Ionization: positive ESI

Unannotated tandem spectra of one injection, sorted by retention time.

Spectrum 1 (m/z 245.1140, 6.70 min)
Mass	norm. int.
195.079	32
198.120	42
198.157	22
200.034	38
201.027	25
203.076	38
209.199	45
214.998	31
215.034	23
219.145	25
219.238	14
226.182	100
228.065	40
243.289	32

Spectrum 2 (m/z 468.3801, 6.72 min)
Mass	norm. int.
195.130	16
200.179	15
203.070	18
204.915	17
218.926	16
226.949	27
245.116	40
246.951	24
247.173	18
261.930	17
262.924	36
283.162	39
283.180	100
322.960	23
346.904	20
393.222	18
430.892	17
433.881	16

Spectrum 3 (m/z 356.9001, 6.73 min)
Mass	norm. int.
201.947	22
203.188	15
204.072	16
215.928	16
220.935	100
229.086	15
240.981	14
242.240	15
282.284	16
286.274	16
287.026	15
288.919	81
293.001	15
298.945	16
301.045	16
303.302	21
311.025	18
323.142	26

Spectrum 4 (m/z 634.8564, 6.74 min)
Mass	norm. int.
198.953	9
214.930	10
216.926	20
226.952	100
226.967	18
226.978	12
256.973	23
268.957	10
284.955	9
294.942	14
362.929	44
362.954	9
407.890	12
429.893	16
430.897	11
430.917	15
464.896	10
498.837	9

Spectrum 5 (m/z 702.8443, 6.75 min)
Mass	norm. int.
198.955	23
199.135	12
226.953	100
254.947	10
267.937	10
284.962	12
286.912	10
288.920	15
362.923	45
422.962	13
430.919	52
431.915	15
471.879	13
494.832	11
497.959	12
501.844	14
570.766	11
634.788	13

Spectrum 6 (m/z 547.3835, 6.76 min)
Mass	norm. int.
198.959	5
206.913	5
211.022	8
216.926	5
226.952	20
286.927	5
305.137	100
305.171	16
306.142	28
306.975	5
323.151	26
336.800	5
358.946	5
380.912	6
399.842	5
402.876	5
471.795	5
478.854	4

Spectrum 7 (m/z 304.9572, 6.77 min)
Mass	norm. int.
202.128	21
203.882	26
205.068	16
205.117	27
211.021	24
212.266	25
218.980	18
219.100	25
236.876	31
243.194	17
243.263	15
245.117	100
246.124	21
260.241	19
263.936	22
269.204	25
272.179	22
276.975	19

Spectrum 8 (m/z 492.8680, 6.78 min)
Mass	norm. int.
200.945	18
220.935	18
226.950	51
226.962	20
226.992	18
271.321	13
288.922	100
288.936	54
300.922	13
304.961	16
316.995	16
331.924	27
350.920	16
355.994	14
358.870	16
362.928	15
438.001	14
465.997	33

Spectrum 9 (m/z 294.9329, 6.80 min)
Mass	norm. int.
203.116	19
203.967	20
204.085	16
221.094	19
222.117	17
224.116	16
225.051	100
226.951	53
226.971	16
231.143	17
233.921	19
242.957	19
244.066	19
246.867	24
253.862	16
265.038	22
265.976	22
275.185	20

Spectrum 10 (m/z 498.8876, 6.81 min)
Mass	norm. int.
220.936	9
225.054	13
226.952	100
227.952	7
244.949	5
264.960	8
268.148	4
283.171	6
294.946	13
334.863	4
356.899	5
361.021	5
361.034	6
362.866	5
362.923	17
364.945	6
431.277	4
497.364	5

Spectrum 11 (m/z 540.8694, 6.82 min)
Mass	norm. int.
200.951	100
220.926	18
226.941	19
226.952	70
226.981	15
235.203	20
248.888	20
268.942	21
270.978	16
288.922	28
294.922	15
294.936	23
327.204	49
336.923	73
344.902	14
348.901	13
359.030	14
404.911	22

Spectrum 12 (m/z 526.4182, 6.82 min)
Mass	norm. int.
198.959	23
226.950	95
226.972	15
256.961	26
308.924	19
327.202	100
333.029	22
336.921	17
361.806	17
408.911	17
457.081	17
469.319	15
481.857	17
494.882	17
504.852	22
509.413	19
523.603	26
526.423	26

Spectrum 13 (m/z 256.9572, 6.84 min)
Mass	norm. int.
196.074	55
197.098	64
201.166	45
208.045	71
208.193	29
213.036	81
213.058	40
213.204	29
215.099	76
222.042	100
226.992	21
239.756	29
240.100	48
241.102	52
242.242	52
244.121	31

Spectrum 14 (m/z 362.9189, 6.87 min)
Mass	norm. int.
203.051	17
203.860	13
206.960	15
207.875	12
216.966	11
218.885	12
219.012	12
223.195	11
225.055	32
226.952	100
227.952	13
265.908	14
294.882	16
295.959	12
316.879	22
320.968	13
323.967	11
328.229	11

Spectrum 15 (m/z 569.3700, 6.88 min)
Mass	norm. int.
200.950	21
226.950	100
244.975	14
270.949	11
288.928	12
294.941	14
298.901	11
362.922	42
363.121	16
371.227	36
372.224	13
374.894	15
376.914	20
385.180	12
430.924	11
448.908	15
503.887	13
524.835	11

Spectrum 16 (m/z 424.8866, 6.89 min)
Mass	norm. int.
218.919	16
220.935	57
220.958	20
226.955	27
226.964	19
239.146	100
240.147	19
240.158	22
245.118	53
245.151	33
246.118	43
262.914	13
288.919	83
289.929	22
298.114	13
324.327	19
331.925	28
346.968	14

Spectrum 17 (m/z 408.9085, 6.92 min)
Mass	norm. int.
195.125	100
204.956	44
218.887	16
220.936	37
225.047	29
225.127	16
242.891	17
250.193	22
272.939	49
287.021	15
294.925	16
296.910	15
302.201	18
308.944	17
311.041	33
339.046	21
358.158	17
391.742	16

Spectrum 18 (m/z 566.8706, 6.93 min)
Mass	norm. int.
225.053	22
226.952	100
226.973	16
227.960	23
254.977	13
272.969	12
294.878	21
294.931	24
294.943	23
319.902	15
361.035	18
362.020	13
362.925	56
362.943	12
371.226	12
390.995	12
430.916	49
453.855	12

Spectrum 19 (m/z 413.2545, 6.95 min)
Mass	norm. int.
198.959	32
203.085	33
209.962	34
210.917	32
216.918	51
223.925	31
226.956	100
247.165	36
268.075	32
277.003	38
294.896	42
301.144	42
301.223	33
310.934	63
332.958	43
352.370	38
384.267	33
402.946	33

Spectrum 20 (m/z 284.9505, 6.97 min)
Mass	norm. int.
196.918	84
199.212	86
201.863	62
206.089	76
207.031	57
209.166	86
212.099	100
216.923	59
219.071	54
238.088	86
241.078	92
241.102	73
251.179	59
251.206	62
267.226	62
269.274	65
270.159	57
283.206	86

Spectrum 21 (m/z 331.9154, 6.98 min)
Mass	norm. int.
194.934	100
198.019	21
201.105	24
215.184	20
232.937	35
244.992	19
248.904	20
249.912	19
264.929	28
264.959	19
267.093	19
272.957	28
297.198	19
300.057	22
303.928	19
316.325	20
319.998	26
323.066	19

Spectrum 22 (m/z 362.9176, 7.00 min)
Mass	norm. int.
205.926	11
207.873	11
218.957	10
220.885	11
225.051	69
226.922	10
226.951	100
228.979	13
245.129	11
266.891	11
273.888	12
282.935	10
287.060	12
287.932	12
293.971	10
295.953	11
296.984	17
339.005	12

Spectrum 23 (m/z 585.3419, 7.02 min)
Mass	norm. int.
198.955	26
200.954	14
226.950	100
241.031	16
246.941	16
266.990	12
286.930	22
306.854	15
371.227	27
372.229	17
394.883	17
427.961	15
434.856	15
440.954	13
472.895	15
473.827	15
557.016	12
574.770	13

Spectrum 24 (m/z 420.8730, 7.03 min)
Mass	norm. int.
195.132	23
216.924	65
218.930	20
220.134	20
225.054	22
226.956	100
239.148	59
260.204	23
272.970	26
282.891	23
288.920	24
304.948	24
319.998	21
322.965	47
327.955	22
330.958	21
337.996	23
343.220	22

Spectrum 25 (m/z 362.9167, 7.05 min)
Mass	norm. int.
209.924	12
222.903	16
225.054	25
226.953	100
236.916	12
239.129	14
240.136	13
248.991	12
282.912	24
294.883	21
294.935	13
310.987	13
321.003	13
322.022	14
324.954	13
336.979	24
345.166	14
361.130	13

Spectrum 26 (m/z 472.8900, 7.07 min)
Mass	norm. int.
200.955	100
220.929	21
225.051	21
226.950	31
226.963	37
233.210	14
234.992	14
270.984	29
288.927	29
294.933	14
298.939	13
336.924	27
338.115	14
368.950	20
378.819	14
397.889	17
454.326	15
459.276	15

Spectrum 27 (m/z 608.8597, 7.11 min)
Mass	norm. int.
198.952	12
198.956	17
200.953	42
226.953	100
242.937	13
288.922	12
311.036	11
335.022	12
336.921	40
338.936	11
340.914	12
355.904	12
362.929	11
366.994	10
394.917	11
404.919	24
472.893	14
503.874	12

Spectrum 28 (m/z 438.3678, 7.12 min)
Mass	norm. int.
220.933	24
226.949	48
232.907	71
239.148	100
239.169	34
240.155	28
244.945	26
270.953	25
286.952	25
300.898	50
301.210	24
305.138	23
306.132	25
340.934	29
378.910	25
381.942	31
409.930	25
423.451	31

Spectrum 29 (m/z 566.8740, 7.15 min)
Mass	norm. int.
198.956	10
225.050	31
225.061	12
226.950	100
242.917	10
294.937	23
311.038	11
322.950	10
330.847	11
361.029	14
362.032	16
362.924	47
371.234	12
388.885	10
430.914	14
430.947	11
499.816	11
508.923	11

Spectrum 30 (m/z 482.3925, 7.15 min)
Mass	norm. int.
209.186	12
220.953	12
226.952	24
256.969	12
283.178	100
283.198	16
284.176	30
285.017	20
322.951	11
365.970	11
384.929	19
388.899	11
402.882	12
411.885	11
414.038	11
431.859	13
439.921	15
460.113	14

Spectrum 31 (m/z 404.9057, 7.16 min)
Mass	norm. int.
199.915	14
200.952	100
209.060	14
226.947	36
233.226	16
239.138	16
243.194	14
257.873	16
259.227	14
272.901	15
276.922	15
280.133	14
281.996	14
305.012	15
327.240	14
342.248	15
343.907	17
361.966	14

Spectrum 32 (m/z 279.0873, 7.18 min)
Mass	norm. int.
196.915	2
199.000	2
200.931	2
201.045	18
201.063	4
201.074	3
202.047	3
202.061	2
203.083	2
205.021	5
210.048	2
210.977	2
218.957	2
219.058	13
233.072	2
236.034	5
254.062	2
279.091	100

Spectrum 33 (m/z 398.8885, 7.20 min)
Mass	norm. int.
194.932	50
208.890	42
225.052	41
226.952	48
260.983	34
262.920	100
264.999	28
296.902	28
303.928	69
308.861	31
327.193	30
329.248	41
340.243	34
342.940	26
349.110	27
355.013	51
368.995	32
380.964	27

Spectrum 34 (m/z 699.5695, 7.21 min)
Mass	norm. int.
198.951	30
200.952	13
216.917	17
226.951	100
226.968	29
227.957	14
262.926	15
284.960	14
288.921	13
294.942	31
321.119	12
332.928	16
336.930	13
362.929	22
430.901	22
514.952	12
557.870	14
586.906	13

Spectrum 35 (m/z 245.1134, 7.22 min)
Mass	norm. int.
195.087	100
198.120	50
199.018	42
203.998	45
204.773	50
205.141	71
207.114	84
215.236	34
216.090	66
226.179	95
227.077	84
227.089	71
227.162	68
229.200	63
231.819	29
243.077	63

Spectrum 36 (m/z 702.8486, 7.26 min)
Mass	norm. int.
200.954	15
216.925	14
225.057	20
226.951	100
230.988	11
242.929	16
284.954	11
329.238	14
334.926	12
362.029	11
362.916	32
391.301	11
430.912	59
518.952	12
532.846	11
568.972	13
582.182	10
591.880	10

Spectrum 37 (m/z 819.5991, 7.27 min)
Mass	norm. int.
197.083	10
198.083	12
198.959	8
204.039	7
226.954	100
256.961	13
294.944	10
352.893	9
362.927	9
385.183	6
436.864	7
533.694	8
610.198	6
657.844	6
680.787	8
817.581	11
817.609	19
817.660	8

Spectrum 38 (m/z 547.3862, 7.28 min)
Mass	norm. int.
208.885	5
211.025	17
211.050	5
216.927	4
226.952	22
270.965	5
288.923	5
305.139	100
306.143	9
318.794	8
323.145	24
337.796	4
434.906	4
444.975	4
471.785	7
489.817	12
490.871	4
545.222	5

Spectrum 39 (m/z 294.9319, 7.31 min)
Mass	norm. int.
195.034	26
203.071	69
219.175	27
221.114	28
221.864	28
225.055	100
226.956	66
227.910	22
233.180	32
237.130	24
238.143	32
239.167	21
245.119	30
258.185	25
264.092	24
268.913	23
276.158	28
293.114	64

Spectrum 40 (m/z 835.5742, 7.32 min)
Mass	norm. int.
218.919	10
226.951	100
284.957	12
294.937	26
298.971	9
358.074	9
362.926	13
430.918	18
440.884	12
498.895	10
540.887	10
567.944	10
590.845	12
629.845	10
633.870	13
698.953	11
812.174	10
833.587	30

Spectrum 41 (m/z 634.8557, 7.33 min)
Mass	norm. int.
198.957	11
225.054	22
226.905	9
226.953	100
227.002	8
301.227	9
316.859	7
362.931	34
362.973	15
372.769	7
412.894	10
430.895	18
430.914	38
433.789	9
492.896	9
510.897	9
568.939	7
632.430	7

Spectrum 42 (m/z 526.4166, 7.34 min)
Mass	norm. int.
197.922	8
198.953	23
198.963	27
226.954	58
256.958	8
270.954	10
275.891	22
283.167	14
284.994	9
320.990	9
327.202	100
328.239	14
335.923	9
336.929	12
454.326	8
462.916	9
467.801	10
485.792	9

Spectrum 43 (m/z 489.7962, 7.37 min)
Mass	norm. int.
204.958	34
216.928	32
218.927	29
220.937	26
226.954	100
258.958	27
284.954	52
293.045	38
329.054	23
334.813	32
353.998	23
374.829	30
414.957	26
422.989	32
443.868	25
445.911	23
471.795	90
489.799	58

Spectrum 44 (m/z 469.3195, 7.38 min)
Mass	norm. int.
200.952	30
222.103	17
226.955	45
239.153	22
240.869	20
262.920	40
267.090	24
270.955	15
283.174	83
288.922	24
294.877	14
326.897	14
331.912	20
355.899	15
356.920	21
451.356	24
453.876	17
469.325	100

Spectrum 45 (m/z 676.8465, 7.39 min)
Mass	norm. int.
216.920	24
225.053	29
226.954	100
284.956	13
362.932	15
402.900	18
430.836	25
472.885	14
473.148	15
475.150	14
488.924	14
495.259	14
524.898	13
524.974	16
542.957	16
548.854	17
663.452	31
664.478	17

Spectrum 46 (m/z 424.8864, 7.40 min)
Mass	norm. int.
194.936	17
203.063	21
220.935	85
233.192	14
238.945	14
239.146	72
239.159	46
243.127	10
245.114	77
245.141	18
246.122	15
288.921	100
288.965	12
288.982	13
290.913	21
331.914	17
357.142	12
407.339	15

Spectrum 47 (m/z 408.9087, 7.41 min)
Mass	norm. int.
195.127	100
195.139	19
204.954	17
205.047	11
220.938	18
250.172	16
266.836	13
272.933	16
272.947	46
287.220	10
300.901	13
323.016	11
328.906	10
339.146	16
347.998	11
360.327	21
372.896	10
380.022	16

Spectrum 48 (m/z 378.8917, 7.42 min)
Mass	norm. int.
195.123	100
195.158	20
196.126	19
208.881	40
208.892	28
218.962	19
226.895	68
232.129	19
260.911	26
278.934	20
309.922	18
312.084	19
321.942	20
322.947	22
324.951	18
337.971	31
361.326	32
376.710	20

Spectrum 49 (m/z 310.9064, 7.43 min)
Mass	norm. int.
194.944	21
201.185	20
211.012	24
211.061	18
219.163	25
221.124	20
225.057	46
226.874	24
233.154	17
239.181	18
239.887	19
243.120	21
247.171	100
248.194	29
257.269	17
267.081	21
276.178	19
279.107	21

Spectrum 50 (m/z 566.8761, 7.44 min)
Mass	norm. int.
198.952	6
225.048	17
226.952	100
242.930	7
280.895	6
288.916	8
294.940	15
308.866	7
361.031	9
362.927	43
362.948	9
362.962	8
363.933	7
430.904	27
430.909	31
435.173	8
476.902	6
562.814	6

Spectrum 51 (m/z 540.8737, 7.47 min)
Mass	norm. int.
198.961	15
200.954	93
216.973	10
218.924	15
225.056	15
226.954	31
254.899	14
283.180	11
288.921	26
304.970	18
305.871	11
327.201	62
328.840	17
330.842	11
336.927	100
404.915	15
418.968	16
444.892	14

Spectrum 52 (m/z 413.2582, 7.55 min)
Mass	norm. int.
197.147	88
198.955	98
200.970	65
230.104	65
248.061	65
259.189	67
267.817	67
268.888	72
275.886	74
280.835	67
282.868	86
285.118	67
301.144	100
303.112	79
357.147	70
386.942	70
387.983	86
395.364	81

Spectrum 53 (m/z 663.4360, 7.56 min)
Mass	norm. int.
198.958	27
204.957	16
216.919	16
225.053	33
226.951	100
229.002	19
232.900	14
242.926	14
256.959	26
263.938	14
288.923	31
336.965	14
362.926	32
411.868	18
430.921	17
470.920	16
481.894	15
592.945	17

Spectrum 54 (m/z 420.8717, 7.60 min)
Mass	norm. int.
200.953	21
201.020	15
216.924	72
218.948	16
219.050	15
226.955	100
232.967	14
239.151	19
254.939	14
285.925	21
286.979	14
296.977	15
305.031	29
318.283	15
322.963	45
355.008	40
362.915	28
386.244	14

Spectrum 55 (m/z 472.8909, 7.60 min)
Mass	norm. int.
200.952	100
200.970	21
203.071	17
225.063	9
226.894	14
226.954	55
227.959	9
267.008	8
267.802	8
270.974	10
297.026	9
325.197	9
336.935	22
346.882	15
352.945	8
354.900	9
364.928	9
414.982	9

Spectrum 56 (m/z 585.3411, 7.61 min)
Mass	norm. int.
198.959	8
198.970	12
200.953	15
225.050	16
226.954	100
243.941	9
246.948	11
288.919	11
310.926	8
344.894	12
361.025	9
362.929	9
364.938	8
365.008	10
377.884	8
430.904	8
473.841	9
534.889	10

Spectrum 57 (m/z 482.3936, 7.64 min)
Mass	norm. int.
200.912	15
202.052	14
222.912	18
226.950	29
226.969	25
236.878	14
264.936	14
280.903	24
283.176	100
284.182	23
286.936	14
296.963	16
306.997	15
319.187	19
381.942	16
407.029	22
416.874	14
437.945	18

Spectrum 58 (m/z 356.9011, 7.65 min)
Mass	norm. int.
196.973	25
204.924	25
220.933	98
222.873	28
225.055	29
226.970	39
240.986	27
242.273	24
244.904	22
278.130	24
283.030	28
288.926	100
290.217	27
301.148	24
301.220	24
318.922	22
330.922	25
340.342	28

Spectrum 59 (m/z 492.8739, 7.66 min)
Mass	norm. int.
198.957	14
226.952	33
245.210	9
250.939	14
251.046	10
260.926	17
288.924	100
302.912	9
308.847	9
331.933	12
341.136	9
395.793	12
395.879	11
416.812	10
454.678	10
459.926	9
464.359	10
465.998	16

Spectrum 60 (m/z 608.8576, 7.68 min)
Mass	norm. int.
198.968	15
200.955	38
200.977	15
216.923	15
225.048	18
226.952	100
274.904	15
305.925	14
316.864	15
336.931	49
377.902	17
404.914	32
412.925	15
472.893	14
472.910	26
482.854	15
511.902	14
543.869	16

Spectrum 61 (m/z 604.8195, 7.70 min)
Mass	norm. int.
194.937	14
200.951	37
200.969	14
225.055	21
226.895	13
226.953	100
232.908	15
242.924	19
263.185	14
272.911	14
320.967	15
334.923	17
360.935	16
415.254	14
418.986	14
472.904	24
490.859	14
568.855	13

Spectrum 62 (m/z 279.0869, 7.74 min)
Mass	norm. int.
195.025	12
197.015	15
198.953	10
201.045	100
203.004	10
204.070	9
205.016	20
205.047	10
209.089	9
213.148	13
219.058	85
219.182	8
220.169	9
223.202	9
246.112	10
255.078	12
277.085	7
277.192	8

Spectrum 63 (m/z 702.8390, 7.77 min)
Mass	norm. int.
198.954	7
216.925	12
225.054	14
226.952	100
228.954	6
242.925	8
270.979	9
294.871	12
358.836	6
362.926	24
430.845	6
430.916	29
487.882	5
498.899	30
498.935	7
566.884	11
566.929	5
579.840	6

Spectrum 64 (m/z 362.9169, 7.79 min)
Mass	norm. int.
194.936	17
198.914	14
203.063	15
210.839	13
219.173	12
221.237	17
225.051	30
226.049	14
226.950	100
281.138	12
284.950	17
292.946	14
294.875	12
307.898	13
310.941	14
323.998	22
332.939	13
360.322	15

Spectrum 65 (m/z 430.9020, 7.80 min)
Mass	norm. int.
225.052	13
226.952	100
227.959	3
229.911	3
254.970	4
270.952	4
292.914	2
293.041	11
294.880	2
295.956	6
296.876	4
318.122	2
331.828	2
362.924	5
375.033	2
387.988	2
394.717	3
429.379	5

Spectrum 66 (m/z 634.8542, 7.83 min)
Mass	norm. int.
198.950	9
198.954	13
200.972	12
225.069	9
226.950	100
226.969	32
227.959	8
236.930	9
242.919	8
242.927	9
276.918	9
304.895	9
362.927	75
430.912	50
430.928	18
469.001	10
498.895	8
632.951	9

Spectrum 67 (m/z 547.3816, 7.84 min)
Mass	norm. int.
211.056	7
216.924	10
225.058	10
226.950	43
226.968	10
232.912	6
236.977	6
305.138	100
305.162	9
306.132	6
306.144	9
306.158	9
323.153	41
336.808	10
362.923	9
410.856	9
435.046	7
444.896	6

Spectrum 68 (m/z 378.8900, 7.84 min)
Mass	norm. int.
195.122	100
195.139	20
197.132	19
198.025	23
208.884	39
218.868	44
236.876	20
240.904	32
243.939	19
247.033	18
296.936	35
321.950	19
330.917	18
331.023	19
333.034	22
333.218	19
337.964	34
337.978	29

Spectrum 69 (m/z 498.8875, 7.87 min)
Mass	norm. int.
225.049	17
226.952	100
227.961	6
272.889	4
283.182	15
283.958	5
288.922	6
292.956	5
293.045	7
294.940	6
327.199	7
361.023	8
362.926	20
383.938	5
387.991	6
406.908	6
430.851	5
496.425	6

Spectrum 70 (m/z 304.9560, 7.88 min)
Mass	norm. int.
194.929	29
196.158	13
201.029	25
213.011	17
220.982	15
238.022	28
242.929	12
244.906	27
245.117	100
246.124	49
246.980	10
249.960	10
257.055	13
257.222	25
261.027	26
264.130	22
271.293	14
272.317	15

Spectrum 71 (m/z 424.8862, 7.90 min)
Mass	norm. int.
203.075	24
218.917	18
220.935	100
220.949	16
226.948	14
239.149	73
245.119	39
245.134	18
246.129	15
250.854	13
288.923	86
296.939	16
305.921	28
314.899	13
331.920	26
336.928	16
357.826	19
379.146	19

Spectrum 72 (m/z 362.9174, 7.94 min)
Mass	norm. int.
197.885	10
202.928	14
225.049	23
225.061	15
226.951	100
229.132	11
234.898	12
236.883	23
237.871	10
238.898	20
253.855	12
259.912	10
270.142	10
270.912	12
281.964	11
294.939	17
303.120	15
306.873	31

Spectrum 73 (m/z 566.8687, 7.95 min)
Mass	norm. int.
198.957	6
203.071	9
210.975	7
225.052	12
226.056	6
226.951	100
226.969	13
227.952	8
242.924	8
294.937	36
316.037	6
362.926	83
369.971	8
377.007	7
430.912	22
431.947	7
473.881	6
553.442	6

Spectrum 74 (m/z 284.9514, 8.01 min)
Mass	norm. int.
197.132	69
198.015	50
219.136	44
223.099	44
225.139	40
226.996	46
227.142	62
227.954	42
227.991	63
239.034	29
241.087	100
245.114	56
249.148	31
250.939	40
251.184	44
251.257	33
262.996	48
269.209	48
